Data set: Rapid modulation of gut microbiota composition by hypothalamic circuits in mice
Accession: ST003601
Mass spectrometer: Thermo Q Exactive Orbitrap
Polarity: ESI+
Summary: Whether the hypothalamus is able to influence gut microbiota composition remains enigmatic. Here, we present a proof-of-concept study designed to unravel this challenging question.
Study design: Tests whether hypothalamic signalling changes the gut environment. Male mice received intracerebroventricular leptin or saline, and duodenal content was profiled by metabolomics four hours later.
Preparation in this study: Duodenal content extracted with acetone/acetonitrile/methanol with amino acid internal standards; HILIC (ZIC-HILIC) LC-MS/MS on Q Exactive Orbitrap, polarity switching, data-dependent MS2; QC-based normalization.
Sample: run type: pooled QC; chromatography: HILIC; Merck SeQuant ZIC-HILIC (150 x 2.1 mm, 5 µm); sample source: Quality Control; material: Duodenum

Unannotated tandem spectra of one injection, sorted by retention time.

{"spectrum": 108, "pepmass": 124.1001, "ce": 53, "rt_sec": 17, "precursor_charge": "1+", "masses": [77.092,83.061,92.001], "heights": [100,38,97]}

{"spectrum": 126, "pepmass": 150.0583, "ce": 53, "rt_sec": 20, "masses": [56.050,61.011,92.003,119.037,133.031], "heights": [52,99,62,38,100]}

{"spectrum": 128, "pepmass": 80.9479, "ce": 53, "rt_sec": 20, "masses": [53.998,54.034,54.386,70.442], "heights": [48,100,2,2]}

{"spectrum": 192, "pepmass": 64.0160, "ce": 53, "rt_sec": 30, "masses": [52.999], "heights": [100]}

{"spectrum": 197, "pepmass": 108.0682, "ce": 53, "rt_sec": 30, "masses": [63.000,92.002], "heights": [100,67]}

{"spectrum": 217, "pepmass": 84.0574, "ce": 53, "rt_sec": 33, "masses": [53.003,56.050], "heights": [34,100]}

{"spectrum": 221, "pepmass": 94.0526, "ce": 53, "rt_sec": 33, "masses": [52.019,55.594,57.317,61.100,61.475,61.739,65.615,65.869,94.053], "heights": [100,54,58,66,50,55,69,56,81]}

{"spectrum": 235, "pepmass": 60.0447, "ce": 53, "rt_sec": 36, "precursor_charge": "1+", "masses": [60.045,60.081], "heights": [8,100]}

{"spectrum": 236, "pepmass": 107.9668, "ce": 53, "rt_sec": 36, "masses": [52.047,63.000,72.081], "heights": [24,100,39]}

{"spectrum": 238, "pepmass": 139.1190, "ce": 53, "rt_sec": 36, "masses": [63.080,92.004,92.110,93.045,98.060,121.040], "heights": [25,42,100,39,66,94]}

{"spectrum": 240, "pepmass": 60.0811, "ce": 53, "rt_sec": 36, "masses": [60.045,60.081], "heights": [9,100]}

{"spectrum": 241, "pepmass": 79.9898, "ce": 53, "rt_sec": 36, "masses": [63.355], "heights": [100]}

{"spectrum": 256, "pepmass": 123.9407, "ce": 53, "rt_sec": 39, "masses": [59.068,77.091,86.085,87.066,92.001,106.065,113.027], "heights": [36,100,23,24,69,28,20]}

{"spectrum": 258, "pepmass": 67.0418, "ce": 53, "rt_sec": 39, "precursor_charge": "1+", "masses": [57.729,57.891,63.427], "heights": [83,79,100]}

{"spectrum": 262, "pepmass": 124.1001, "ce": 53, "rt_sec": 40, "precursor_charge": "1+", "masses": [54.065,77.091,93.937,96.961], "heights": [23,100,27,30]}

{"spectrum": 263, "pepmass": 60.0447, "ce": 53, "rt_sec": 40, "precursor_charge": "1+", "masses": [60.151], "heights": [100]}

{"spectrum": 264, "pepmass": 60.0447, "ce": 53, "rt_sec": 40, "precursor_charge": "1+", "masses": [53.670], "heights": [100]}

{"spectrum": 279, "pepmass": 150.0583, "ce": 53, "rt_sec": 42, "masses": [56.050,61.011,68.043,92.000,104.053], "heights": [82,100,36,85,98]}

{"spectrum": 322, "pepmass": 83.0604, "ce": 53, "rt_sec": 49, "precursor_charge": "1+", "masses": [55.596], "heights": [100]}

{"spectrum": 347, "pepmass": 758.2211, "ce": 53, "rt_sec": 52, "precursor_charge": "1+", "masses": [61.011,62.990,73.047,79.021,81.000,91.057,114.074,149.045,167.055,225.043,227.022,283.031,299.062,758.222], "heights": [9,10,27,14,7,100,36,8,18,13,15,8,18,60]}

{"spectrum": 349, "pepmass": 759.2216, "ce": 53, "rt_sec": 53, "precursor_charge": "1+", "masses": [61.011,62.990,73.047,79.021,81.000,91.057,114.074,167.056,225.043,227.022,283.030,299.062,300.062,759.223], "heights": [9,12,26,15,8,100,37,16,13,14,8,12,9,71]}

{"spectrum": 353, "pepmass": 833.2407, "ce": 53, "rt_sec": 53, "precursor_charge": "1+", "masses": [62.990,73.047,79.021,81.000,91.057,92.000,102.037,114.073,167.056,225.043,227.024,283.031,300.064,833.242], "heights": [10,19,14,7,100,8,7,36,12,10,7,7,8,65]}

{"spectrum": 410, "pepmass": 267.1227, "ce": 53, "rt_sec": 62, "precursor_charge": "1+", "masses": [92.004,98.984,110.013,148.096,226.143], "heights": [100,96,32,29,36]}

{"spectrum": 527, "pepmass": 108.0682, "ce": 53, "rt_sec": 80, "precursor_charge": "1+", "masses": [63.000,87.928,92.001,92.029], "heights": [100,33,47,29]}

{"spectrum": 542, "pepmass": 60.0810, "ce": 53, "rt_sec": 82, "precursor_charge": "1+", "masses": [60.045,60.081], "heights": [4,100]}

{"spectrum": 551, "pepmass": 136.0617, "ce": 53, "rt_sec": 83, "masses": [67.029,83.935,92.024,119.035,136.062], "heights": [6,5,10,20,100]}

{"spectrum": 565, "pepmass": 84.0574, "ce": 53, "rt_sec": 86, "masses": [50.811,56.050,70.461], "heights": [17,100,17]}

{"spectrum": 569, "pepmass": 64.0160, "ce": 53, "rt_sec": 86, "masses": [57.476,61.720], "heights": [91,100]}

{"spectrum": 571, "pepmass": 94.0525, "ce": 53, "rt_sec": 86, "masses": [52.019,59.606,59.798,65.087,66.034,66.799,81.168], "heights": [100,47,41,43,63,42,46]}

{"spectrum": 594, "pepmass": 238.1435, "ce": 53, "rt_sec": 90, "masses": [79.054,91.054,93.070,95.049,103.054,105.070,107.086,119.085,120.081,121.101,135.117,156.066,163.112,238.145], "heights": [45,61,76,39,25,57,33,24,14,100,43,51,47,27]}

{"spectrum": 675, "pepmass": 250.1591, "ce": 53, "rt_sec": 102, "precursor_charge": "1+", "masses": [57.026,61.002,91.054,92.001,116.019,250.159], "heights": [24,85,33,45,31,100]}

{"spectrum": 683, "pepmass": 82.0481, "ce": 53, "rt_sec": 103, "masses": [74.516], "heights": [100]}

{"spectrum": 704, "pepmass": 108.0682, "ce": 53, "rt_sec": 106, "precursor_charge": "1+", "masses": [63.000,78.017,84.922,88.045], "heights": [100,33,35,33]}

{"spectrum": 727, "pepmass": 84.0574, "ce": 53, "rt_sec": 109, "masses": [55.055,56.050], "heights": [39,100]}

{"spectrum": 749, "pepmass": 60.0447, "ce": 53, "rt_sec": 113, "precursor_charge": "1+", "masses": [60.045,60.081], "heights": [9,100]}

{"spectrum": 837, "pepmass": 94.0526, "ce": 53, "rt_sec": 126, "masses": [52.018,60.830], "heights": [100,61]}

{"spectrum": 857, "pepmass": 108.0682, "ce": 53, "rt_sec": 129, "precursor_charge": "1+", "masses": [61.027,63.000,92.000,92.006], "heights": [18,51,100,34]}

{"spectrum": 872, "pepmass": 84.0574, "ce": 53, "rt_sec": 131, "masses": [56.050,58.570,67.125,76.775,80.551], "heights": [100,34,39,36,47]}

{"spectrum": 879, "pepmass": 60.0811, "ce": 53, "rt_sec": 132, "masses": [60.045,60.081], "heights": [9,100]}

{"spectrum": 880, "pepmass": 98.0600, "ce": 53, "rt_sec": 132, "masses": [70.065,92.001,98.060], "heights": [7,15,100]}

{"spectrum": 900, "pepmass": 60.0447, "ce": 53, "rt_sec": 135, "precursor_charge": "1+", "masses": [60.045,60.081], "heights": [10,100]}

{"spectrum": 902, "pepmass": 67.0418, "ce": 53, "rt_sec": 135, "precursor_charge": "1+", "masses": [56.425,56.885,59.042,63.429], "heights": [90,94,100,96]}

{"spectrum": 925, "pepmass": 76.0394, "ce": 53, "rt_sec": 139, "masses": [58.065,71.964], "heights": [100,48]}

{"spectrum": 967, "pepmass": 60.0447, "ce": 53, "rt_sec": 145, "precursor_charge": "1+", "masses": [60.536], "heights": [100]}

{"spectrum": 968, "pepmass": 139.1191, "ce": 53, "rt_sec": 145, "masses": [92.003,92.110,98.060,121.040], "heights": [100,68,96,92]}

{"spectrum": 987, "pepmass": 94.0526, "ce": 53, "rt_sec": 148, "masses": [52.018,54.939,92.004], "heights": [92,66,100]}

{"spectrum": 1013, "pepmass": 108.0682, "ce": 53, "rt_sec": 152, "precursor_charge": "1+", "masses": [58.018,63.000,66.034,67.042], "heights": [45,100,41,47]}

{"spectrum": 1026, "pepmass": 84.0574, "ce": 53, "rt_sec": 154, "masses": [56.050,60.731,69.349], "heights": [100,45,45]}

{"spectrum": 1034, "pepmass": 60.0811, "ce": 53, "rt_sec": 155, "masses": [60.045,60.081], "heights": [10,100]}

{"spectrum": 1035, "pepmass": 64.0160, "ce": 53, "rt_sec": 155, "masses": [52.880,55.479,55.673,57.996,64.018], "heights": [81,80,89,88,100]}

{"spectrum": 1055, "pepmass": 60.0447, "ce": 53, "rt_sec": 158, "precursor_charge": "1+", "masses": [60.045,60.081], "heights": [10,100]}

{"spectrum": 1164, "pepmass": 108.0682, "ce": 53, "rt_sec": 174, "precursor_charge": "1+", "masses": [63.000,67.042,92.003], "heights": [82,39,100]}

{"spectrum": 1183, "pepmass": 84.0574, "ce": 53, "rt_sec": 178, "masses": [56.050,60.972,71.931], "heights": [100,32,31]}

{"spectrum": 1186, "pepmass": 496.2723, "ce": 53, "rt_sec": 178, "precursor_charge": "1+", "masses": [67.054,79.054,81.070,91.055,92.004,93.070,95.049,95.086,105.070,117.070,126.022,129.070,478.258,496.270], "heights": [19,21,14,32,15,15,11,17,25,11,57,13,13,100]}

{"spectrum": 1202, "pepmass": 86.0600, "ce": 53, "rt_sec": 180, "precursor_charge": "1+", "masses": [58.066,86.060], "heights": [4,100]}

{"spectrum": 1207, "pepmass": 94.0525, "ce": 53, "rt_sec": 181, "masses": [52.019,59.549,75.548,83.186], "heights": [100,54,63,63]}

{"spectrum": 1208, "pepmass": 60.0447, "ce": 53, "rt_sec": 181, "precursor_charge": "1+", "masses": [60.045,60.081], "heights": [11,100]}

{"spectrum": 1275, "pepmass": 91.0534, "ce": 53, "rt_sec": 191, "masses": [71.069,73.084,77.064], "heights": [15,100,13]}

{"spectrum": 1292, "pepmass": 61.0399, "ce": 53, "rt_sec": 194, "masses": [61.040,61.084], "heights": [100,3]}

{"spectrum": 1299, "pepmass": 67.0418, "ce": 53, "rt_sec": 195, "masses": [50.166,57.421,58.847,59.330,59.931,62.942], "heights": [88,100,93,97,82,95]}
